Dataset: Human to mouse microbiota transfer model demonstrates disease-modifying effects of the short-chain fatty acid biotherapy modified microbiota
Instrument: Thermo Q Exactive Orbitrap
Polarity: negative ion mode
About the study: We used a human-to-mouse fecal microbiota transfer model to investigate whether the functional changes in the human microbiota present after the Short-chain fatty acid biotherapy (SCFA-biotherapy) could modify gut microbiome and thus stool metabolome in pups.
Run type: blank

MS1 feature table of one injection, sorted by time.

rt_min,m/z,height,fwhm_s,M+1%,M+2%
27.19,110.0246,1.6e5,18,-,-
27.19,328.9246,1.6e5,9,-,-
27.19,100.0402,1.6e5,22,-,-
27.19,93.0093,1.5e5,10,-,-
27.19,135.0310,1.5e5,20,-,-
27.19,101.0355,1.4e5,14,-,-
27.19,98.0357,1.4e5,13,-,-
27.19,406.9013,1.4e5,6,-,-
27.19,162.9027,1.3e5,15,-,-
27.19,155.0824,1.3e5,26,-,-
27.19,120.0201,1.2e5,11,-,-
27.19,155.9968,1.2e5,13,-,-
27.19,116.0352,1.2e5,13,-,-
27.19,140.9859,1.2e5,10,-,-
27.19,164.8997,1.1e5,14,-,-
27.19,135.0449,1.0e5,32,-,-
27.19,138.9874,9.6e4,25,-,-
27.19,165.0667,9.5e4,12,-,-
27.19,97.0041,8.6e4,10,-,-
27.19,154.0507,8.3e4,19,-,-
27.19,133.0406,7.9e4,16,-,-
27.19,178.9628,7.8e4,7,-,-
27.19,100.9990,7.8e4,7,-,-
27.19,149.0355,7.8e4,18,-,-
27.19,141.0192,7.6e4,25,-,-
27.19,144.0664,7.6e4,20,-,-
27.19,246.0571,6.8e4,15,-,-
27.19,132.0201,6.8e4,9,-,-
27.19,99.0086,6.5e4,10,-,-
27.19,168.0777,6.0e4,11,-,-
27.19,192.0776,5.2e4,6,-,-
27.19,207.0884,4.9e4,8,-,-
27.19,162.0559,4.8e4,13,-,-
27.19,85.0293,4.0e4,17,-,-
27.19,163.0512,4.0e4,6,-,-
27.20,151.0511,1.8e5,13,-,-
27.20,250.9474,1.7e5,13,-,-
27.20,154.0619,1.6e5,12,-,-
27.20,179.0571,1.6e5,16,-,-
27.20,98.0610,1.3e5,10,-,-
27.20,275.9350,1.1e5,10,-,-
27.20,146.0358,1.1e5,9,-,-
27.20,137.0718,1.1e5,13,-,-
27.20,117.0919,8.2e4,16,-,-
27.20,123.0313,8.0e4,13,-,-
27.20,180.0413,7.9e4,16,-,-
27.20,277.9309,7.8e4,6,-,-
27.20,112.0515,7.3e4,19,-,-
27.20,213.7837,7.1e4,17,-,-
27.20,249.1494,7.1e4,19,-,-
27.20,111.0086,7.0e4,19,-,-
27.20,358.8800,6.8e4,12,-,-
27.20,167.0825,6.6e4,7,-,-
27.20,156.9547,6.4e4,9,-,-
27.20,194.0931,6.2e4,8,-,-
27.20,176.0576,5.7e4,7,-,-
27.20,99.0562,5.7e4,8,-,-
27.20,209.0678,5.6e4,11,-,-
27.20,221.0679,5.4e4,12,-,-
27.20,190.0621,4.1e4,8,-,-
27.20,238.0580,3.6e4,5,-,-
27.22,125.0719,1.5e5,16,-,-
27.22,137.0467,1.3e5,14,-,-
27.22,160.0402,1.3e5,22,-,-
27.22,128.0715,1.1e5,34,-,-
27.22,155.1075,1.1e5,38,-,-
27.22,191.0572,1.1e5,10,-,-
27.22,160.0514,9.8e4,18,-,-
27.22,182.0569,9.3e4,15,-,-
27.22,90.0096,8.7e4,9,-,-
27.22,180.0777,8.2e4,19,-,-
27.22,94.0296,8.1e4,18,-,-
27.22,108.0453,7.7e4,15,-,-
27.22,165.0414,7.1e4,14,-,-
27.22,272.8831,6.1e4,6,-,-
27.22,159.0305,5.2e4,11,-,-
27.22,153.0918,4.5e4,8,-,-
27.22,197.0455,4.5e4,15,-,-
27.23,129.0555,1.7e5,22,-,-
27.23,127.0875,1.5e5,10,-,-
27.23,193.0727,1.2e5,15,-,-
27.23,141.0668,1.1e5,29,-,-
27.23,178.0620,1.1e5,17,-,-
27.23,483.3173,7.5e4,10,-,-
27.23,214.8798,7.1e4,9,-,-
27.23,197.9577,6.5e4,17,-,-
27.23,234.9319,6.3e4,12,-,-
27.23,203.0569,6.2e4,10,-,-
27.23,174.0670,6.2e4,10,-,-
27.23,216.0885,5.6e4,10,-,-
27.23,194.0570,5.2e4,12,-,-
27.25,117.0193,1.7e5,25,-,-
27.25,101.0606,1.5e5,42,-,-
27.25,298.9135,1.3e5,15,-,-
27.25,187.0621,9.6e4,25,-,-
27.25,164.0828,8.2e4,16,-,-
27.25,106.9434,6.1e4,7,-,-
27.25,143.9154,5.6e4,7,-,-
27.25,185.1180,5.5e4,16,-,-
27.25,181.0505,5.1e4,14,-,-
27.25,188.0576,4.9e4,4,-,-
27.25,176.9358,4.8e4,8,-,-
27.25,180.8128,4.4e4,7,-,-
27.26,230.1547,1.8e5,14,-,-
27.26,140.0714,1.1e5,12,-,-
27.26,110.0439,8.6e4,19,-,-
27.26,194.8555,7.6e4,9,-,-
27.26,257.9245,7.3e4,6,-,-
27.26,176.0351,6.3e4,15,-,-
27.26,137.0548,6.1e4,18,-,-
27.26,168.0663,5.5e4,13,-,-
27.26,153.0417,4.3e4,8,-,-
27.28,87.0449,9.9e4,14,-,-
27.28,154.9596,9.6e4,16,-,-
27.28,139.0398,5.9e4,20,-,-
27.28,191.0935,4.7e4,6,-,-
27.30,220.9360,1.0e5,19,-,-
27.30,205.0727,8.0e4,23,-,-
27.30,104.0252,7.7e4,17,-,-
27.30,253.1194,6.8e4,10,-,-
27.30,241.1807,5.7e4,12,-,-
27.30,182.0092,5.5e4,6,-,-
27.30,236.9892,5.4e4,6,-,-
27.31,189.0779,1.4e5,16,-,-
27.31,286.2147,9.7e4,10,-,-
27.31,295.2273,7.5e4,15,-,-
27.31,624.5169,7.0e4,6,-,-
27.31,123.9462,6.0e4,13,-,-
27.31,287.2221,6.0e4,9,-,-
27.31,165.0780,5.8e4,12,-,-
27.31,204.0888,4.8e4,10,-,-
27.31,152.0352,4.5e4,19,-,-
27.31,178.0984,3.9e4,5,-,-
27.33,138.9703,1.1e5,15,-,-
27.33,151.0623,8.9e4,16,-,-
27.33,160.0621,8.8e4,17,-,-
27.33,190.0731,7.7e4,15,-,-
27.33,178.8149,7.6e4,13,-,-
27.33,210.0795,7.2e4,7,-,-
27.33,176.0827,7.2e4,9,-,-
27.33,119.0353,5.9e4,7,-,-
27.33,176.8170,4.4e4,13,-,-
27.34,308.0039,1.1e5,9,-,-
27.34,168.3323,9.0e4,9,-,-
27.34,144.0566,6.8e4,7,-,-
27.34,709.4861,6.6e4,11,-,-
27.34,100.9808,6.3e4,11,-,-
27.34,168.0571,5.5e4,7,-,-
27.34,193.0504,3.9e4,8,-,-
27.36,320.8953,8.1e4,12,-,-
27.36,489.0006,8.0e4,9,-,-
27.36,192.1029,5.5e4,16,-,-
27.36,201.0776,5.3e4,15,-,-
27.37,132.8677,1.3e5,26,-,-
27.37,290.1761,9.4e4,16,-,-
27.37,106.0372,8.2e4,9,-,-
27.37,271.1663,8.1e4,9,-,-
27.37,179.6496,6.9e4,6,-,-
27.37,181.0728,6.3e4,15,-,-
27.37,173.0827,5.9e4,15,-,-
27.37,214.0729,5.6e4,12,-,-
27.37,104.9999,5.3e4,10,-,-
27.39,129.0919,1.7e5,32,-,-
27.39,171.8313,1.5e5,12,-,-
27.39,283.9754,1.4e5,18,-,-
27.39,184.0618,1.2e5,35,-,-
27.39,538.2891,1.2e5,6,-,-
27.39,134.8652,1.1e5,27,-,-
27.39,255.2768,1.1e5,9,-,-
27.39,136.8627,4.8e4,10,-,-
27.40,157.0514,1.8e5,19,-,-
27.40,236.1741,1.7e5,19,-,-
27.40,126.9048,1.6e5,23,-,-
27.40,213.0555,1.5e5,16,-,-
27.40,199.9541,1.3e5,17,-,-
27.40,170.1184,1.1e5,25,-,-
27.40,127.0763,8.4e4,13,-,-
27.40,266.1505,6.8e4,7,-,-
27.42,213.1858,1.4e5,24,-,-
27.42,162.9942,1.3e5,12,-,-
27.42,223.1338,1.3e5,24,-,-
27.42,235.1327,1.3e5,13,-,-
27.42,143.0712,1.2e5,33,-,-
27.42,265.1190,1.1e5,17,-,-
27.42,164.0351,9.2e4,36,-,-
27.42,238.1084,8.5e4,9,-,-
27.43,534.2557,1.4e5,21,-,-
27.43,391.2961,1.3e5,21,-,-
27.43,451.3930,1.0e5,8,-,-
27.43,263.1287,8.9e4,10,-,-
27.43,241.1919,8.6e4,18,-,-
27.45,89.0243,1.6e5,248,-,-
27.45,286.1772,1.6e5,18,-,-
27.45,198.0593,1.5e5,18,-,-
27.45,253.1441,1.5e5,17,-,-
27.45,120.9721,1.4e5,30,-,-
27.45,198.0780,7.3e4,20,-,-
27.45,253.5113,6.9e4,15,-,-
27.45,92.0657,6.5e4,22,-,-
27.46,87.0450,1.4e5,31,-,-
27.46,341.2804,1.1e5,10,-,-
27.46,194.0821,1.1e5,21,-,-
27.46,251.1649,1.0e5,18,-,-
27.46,376.1728,9.6e4,10,-,-
27.46,152.0715,9.0e4,34,-,-
27.46,119.0499,7.1e4,17,-,-
27.48,715.4697,1.6e5,19,-,-
27.48,229.2076,1.5e5,26,-,-
27.48,157.6569,1.5e5,19,-,-
27.48,488.8760,1.5e5,12,-,-
27.48,206.1546,1.4e5,15,-,-
27.48,198.1862,1.3e5,15,-,-
27.48,346.9817,1.1e5,11,-,-
27.48,100.9819,1.0e5,13,-,-
27.48,385.2340,1.0e5,13,-,-
27.48,297.1526,9.8e4,15,-,-
27.48,127.8972,9.4e4,16,-,-
27.48,301.2383,7.9e4,6,-,-
27.49,206.1630,1.8e5,21,-,-
27.49,147.0673,1.7e5,9,-,-
27.49,172.9874,1.7e5,16,-,-
27.49,177.0779,1.6e5,19,-,-
27.49,202.0731,1.5e5,18,-,-
27.49,212.0750,1.4e5,10,-,-
27.49,116.0252,1.2e5,27,-,-
27.49,153.0374,1.0e5,17,-,-
27.49,135.0562,9.4e4,22,-,-
27.49,287.1615,8.9e4,16,-,-
27.51,965.6603,1.2e5,14,-,-
27.51,210.1496,9.4e4,19,-,-
27.51,142.0507,8.6e4,16,-,-
27.51,169.0867,6.1e4,6,-,-
27.53,680.5046,1.6e5,16,-,-
27.53,253.2171,1.6e5,41,-,-
27.53,325.1840,1.4e5,37,-,-
27.53,355.1874,1.3e5,17,-,-
27.53,225.1837,1.1e5,20,-,-
27.53,144.0565,9.5e4,10,-,-
27.53,134.0722,9.1e4,24,-,-
27.53,160.9110,7.0e4,7,-,-
27.54,239.0672,1.7e5,20,-,-
27.54,353.2005,1.7e5,24,-,-
27.54,495.2914,1.4e5,23,-,-
27.54,532.2571,1.4e5,25,-,-
27.54,238.1277,1.2e5,19,-,-
27.54,251.1483,8.8e4,18,-,-
27.54,517.3327,8.0e4,7,-,-
27.56,226.1813,1.7e5,17,-,-
27.56,371.2183,1.5e5,57,-,-
27.56,220.1346,1.4e5,17,-,-
27.56,125.0242,9.3e4,6,-,-
27.56,140.9192,6.4e4,10,-,-
27.57,227.1661,1.6e5,24,-,-
27.57,339.1998,1.2e5,32,-,-
27.57,763.4852,9.6e4,10,-,-
27.57,224.3400,9.1e4,10,-,-
27.57,397.2251,7.5e4,11,-,-
27.59,263.1291,1.4e5,10,-,-
27.59,301.2379,6.9e4,6,-,-
27.59,130.0509,5.3e4,11,-,-
27.60,223.1813,8.7e4,18,-,-
27.60,597.3108,6.3e4,16,-,-
27.62,266.1509,1.0e5,20,-,-
27.62,213.1605,1.0e5,33,-,-
27.62,141.0918,7.4e4,9,-,-
27.62,182.0092,5.6e4,9,-,-
27.63,232.0435,8.2e4,18,-,-
27.63,166.9835,5.8e4,28,-,-
27.65,700.4802,1.3e5,27,-,-
27.66,141.0191,6.3e4,25,-,-
27.66,185.0818,5.8e4,6,-,-
27.66,127.0762,5.2e4,21,-,-
27.68,255.2832,9.9e4,8,-,-
27.68,133.0515,9.6e4,9,-,-
27.68,255.1892,8.9e4,8,-,-
27.68,186.0780,8.8e4,18,-,-
27.68,178.0872,8.3e4,19,-,-
27.68,202.0726,7.2e4,12,-,-
27.68,173.0827,6.7e4,9,-,-
27.69,717.4812,1.7e5,25,-,-
27.69,225.1243,7.8e4,16,-,-
27.69,255.2688,7.1e4,8,-,-
27.69,165.0190,5.6e4,31,-,-
27.69,619.2927,5.3e4,21,-,-
27.69,136.0402,4.3e4,19,-,-
27.71,517.2745,5.4e4,9,-,-
27.71,210.1133,5.3e4,8,-,-
27.73,118.9418,1.1e5,23,-,-
27.73,91.0398,7.9e4,70,-,-
27.73,193.0503,6.0e4,6,-,-
27.73,297.1530,5.9e4,19,-,-
27.73,100.9887,4.8e4,6,-,-
27.73,150.0558,4.7e4,13,-,-
27.74,238.1084,5.8e4,27,-,-
27.77,87.0085,7.6e4,24,-,-
27.77,255.2107,6.9e4,6,-,-
27.77,143.0825,4.6e4,9,-,-
27.79,255.1965,5.9e4,7,-,-
27.79,85.0293,4.1e4,10,-,-
27.80,227.1926,5.8e4,8,-,-
27.80,95.9854,4.8e4,11,-,-
27.80,287.1611,4.3e4,10,-,-
27.80,224.9059,3.8e4,18,-,-
27.83,112.0402,6.5e4,16,-,-
27.83,361.2124,5.2e4,13,-,-
27.83,225.1837,4.6e4,5,-,-
27.85,255.2052,8.0e4,11,-,-
27.85,249.1494,5.2e4,29,-,-
27.85,246.9298,4.0e4,19,-,-
27.85,154.0509,3.6e4,7,-,-
27.86,111.0086,4.3e4,12,-,-
27.88,144.0664,3.9e4,19,-,-
27.89,209.1545,5.6e4,14,-,-
27.89,139.0070,4.5e4,21,-,-
27.89,193.0504,4.2e4,29,-,-
27.89,138.0309,3.7e4,14,-,-
27.91,180.9580,5.4e4,29,-,-
27.91,145.9836,4.3e4,7,-,-
27.93,483.9465,4.1e4,18,-,-
27.94,107.0442,7.6e4,10,-,-
27.94,94.0297,4.0e4,13,-,-
27.96,148.0514,5.8e4,7,-,-
27.96,96.9880,4.4e4,8,-,-
27.96,805.4412,4.4e4,10,-,-
27.96,212.0749,4.3e4,14,-,-
27.96,102.9898,4.1e4,15,-,-
27.96,114.0195,4.0e4,18,-,-
27.97,163.1127,5.3e4,26,-,-
27.99,394.8508,6.3e4,30,-,-
27.99,194.0820,4.2e4,11,-,-
28.00,966.6632,5.5e4,15,-,-
28.00,211.1341,3.7e4,9,-,-
28.02,156.0665,5.6e4,22,-,-
28.02,434.8435,4.9e4,13,-,-
28.02,517.2743,4.3e4,12,-,-
28.02,135.0310,4.2e4,12,-,-
28.02,223.1338,4.1e4,14,-,-
28.02,491.3086,3.9e4,7,-,-
28.02,134.9729,3.6e4,12,-,-
28.03,261.1494,3.9e4,6,-,-
28.05,144.9812,4.5e4,33,-,-
28.05,159.1025,4.2e4,13,-,-
28.07,287.1611,3.6e4,10,-,-
28.08,172.9873,8.1e4,13,-,-
28.08,481.3316,5.5e4,22,-,-
28.08,484.8502,4.8e4,15,-,-
28.10,163.0511,9.2e4,24,-,-
28.10,130.0507,4.5e4,13,-,-
28.10,378.8854,4.3e4,17,-,-
28.10,356.9045,4.0e4,4,-,-
28.10,185.1181,3.7e4,6,-,-
28.11,145.9784,4.4e4,5,-,-
28.13,120.0454,4.3e4,20,-,-
28.14,140.9655,6.4e4,48,-,-
28.14,417.9743,5.5e4,30,-,-
28.14,145.9836,5.4e4,7,-,-
28.14,315.2536,3.8e4,6,-,-
28.16,130.0409,5.0e4,16,-,-
28.17,148.0515,1.1e5,6,-,-
28.17,138.0671,9.8e4,9,-,-
28.17,105.0456,8.0e4,8,-,-
28.17,243.9970,7.1e4,14,-,-
28.17,186.0781,7.0e4,16,-,-
28.17,295.2275,6.3e4,16,-,-
28.17,225.1243,6.0e4,8,-,-
28.17,182.0091,4.0e4,17,-,-
28.19,227.1926,6.1e4,16,-,-
28.19,379.8809,4.9e4,12,-,-
28.19,134.0470,4.5e4,17,-,-
28.19,101.9888,4.2e4,32,-,-
28.19,307.5054,3.7e4,6,-,-
28.20,130.9311,4.0e4,13,-,-
28.22,119.0500,6.1e4,31,-,-
28.22,127.0399,5.7e4,27,-,-
28.22,95.9854,5.1e4,16,-,-
28.22,140.9191,5.0e4,27,-,-
28.23,94.9927,1.5e5,11,-,-
28.23,136.0402,5.3e4,15,-,-
28.23,283.9755,4.7e4,14,-,-
28.23,129.0192,4.5e4,17,-,-
28.23,115.0511,4.0e4,7,-,-
28.23,123.0450,3.6e4,12,-,-
28.25,230.1548,1.3e5,33,-,-
28.25,680.5050,1.1e5,38,-,-
28.25,142.9170,7.4e4,25,-,-
28.25,158.9343,3.6e4,6,-,-
28.27,127.8971,1.7e5,54,-,-
28.27,382.2060,5.5e4,12,-,-
28.28,263.1290,1.2e5,24,-,-
28.28,212.8347,1.0e5,8,-,-
28.28,185.1544,6.6e4,65,-,-
28.28,356.9037,5.0e4,14,-,-
28.28,500.8167,3.8e4,10,-,-
28.30,538.2902,1.5e5,50,-,-
28.30,255.2053,8.4e4,30,-,-
28.30,135.0309,5.3e4,6,-,-
28.31,716.4728,7.3e4,20,-,-
28.31,846.4586,5.3e4,8,-,-
28.33,132.0565,1.6e5,18,-,-
28.33,94.9928,1.3e5,24,-,-
